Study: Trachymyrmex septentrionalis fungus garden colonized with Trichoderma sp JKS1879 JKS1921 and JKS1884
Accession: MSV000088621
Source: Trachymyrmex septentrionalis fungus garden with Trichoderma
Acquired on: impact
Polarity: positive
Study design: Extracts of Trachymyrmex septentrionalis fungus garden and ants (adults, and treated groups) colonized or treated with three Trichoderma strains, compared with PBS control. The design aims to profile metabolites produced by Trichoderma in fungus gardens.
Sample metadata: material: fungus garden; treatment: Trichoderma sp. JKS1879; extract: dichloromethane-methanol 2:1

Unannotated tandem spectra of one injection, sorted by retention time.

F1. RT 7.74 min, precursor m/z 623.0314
• 331.9527(10)
• 393.9704(19)
• 413.9774(12)
• 415.9700(12)
• 455.9876(18)
• 475.9943(17)
• 477.9875(33)
• 540.0059(85)
• 558.0163(26)
• 623.0328(100)

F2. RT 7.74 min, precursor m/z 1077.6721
• 475.2669(13)
• 627.3486(13)
• 771.4653(16)
• 899.5604(12)
• 917.5511(35)
• 918.5500(12)
• 933.5421(13)
• 933.5925(17)
• 1075.6664(26)
• 1077.6711(100)

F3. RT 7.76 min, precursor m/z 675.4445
• 207.1005(72)
• 219.1013(22)
• 247.1291(17)
• 249.1058(11)
• 251.0905(100)
• 251.1260(27)
• 265.1054(15)
• 331.1884(9)
• 363.2115(21)
• 364.2211(9)

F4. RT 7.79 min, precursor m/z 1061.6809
• 333.2073(18)
• 755.4845(17)
• 757.4541(15)
• 897.5531(15)
• 901.5695(27)
• 971.5773(15)
• 973.5902(19)
• 974.5820(14)
• 1059.6665(72)
• 1061.6753(100)

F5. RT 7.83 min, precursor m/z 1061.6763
• 601.3394(14)
• 727.4368(12)
• 755.4749(17)
• 768.4677(12)
• 771.4659(14)
• 973.5744(17)
• 974.5922(12)
• 1058.6719(13)
• 1059.6688(76)
• 1061.6881(100)

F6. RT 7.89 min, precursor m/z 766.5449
• 184.0738(4)
• 185.0730(1)
• 512.3143(1)
• 586.4736(1)
• 762.6135(1)
• 766.5441(100)

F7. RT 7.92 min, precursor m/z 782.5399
• 184.0752(100)
• 201.0384(48)
• 203.0539(36)
• 313.1248(15)
• 320.2550(34)
• 390.2953(23)
• 404.3128(20)
• 554.3303(17)
• 612.3719(15)
• 782.5405(42)

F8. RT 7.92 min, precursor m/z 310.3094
• 111.0855(51)
• 114.0950(70)
• 135.1238(57)
• 149.1378(100)
• 194.1029(41)
• 204.1192(49)
• 229.1868(44)
• 240.1460(40)
• 245.1901(90)
• 246.1943(40)

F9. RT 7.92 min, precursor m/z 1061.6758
• 813.4752(11)
• 827.4943(9)
• 901.5745(18)
• 915.5869(9)
• 973.5860(30)
• 974.5955(14)
• 1027.6752(8)
• 1058.6804(22)
• 1059.6672(28)
• 1061.6790(100)

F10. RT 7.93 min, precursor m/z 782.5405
• 184.0749(100)
• 201.0386(30)
• 203.0529(25)
• 320.2564(20)
• 390.2965(15)
• 404.3126(14)
• 554.3260(10)
• 583.3664(10)
• 612.3725(10)
• 782.5388(28)

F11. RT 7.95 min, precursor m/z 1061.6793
• 687.3689(12)
• 827.4902(13)
• 901.5615(21)
• 902.5746(14)
• 915.5740(14)
• 973.5933(36)
• 974.5892(14)
• 1058.6654(31)
• 1059.6743(55)
• 1061.6758(100)

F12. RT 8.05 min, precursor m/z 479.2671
• 95.0468(1)
• 138.0593(1)
• 218.1650(1)
• 228.2714(2)
• 256.2934(3)
• 268.2930(1)
• 284.3310(1)
• 311.0148(1)
• 477.2865(1)
• 479.2664(100)
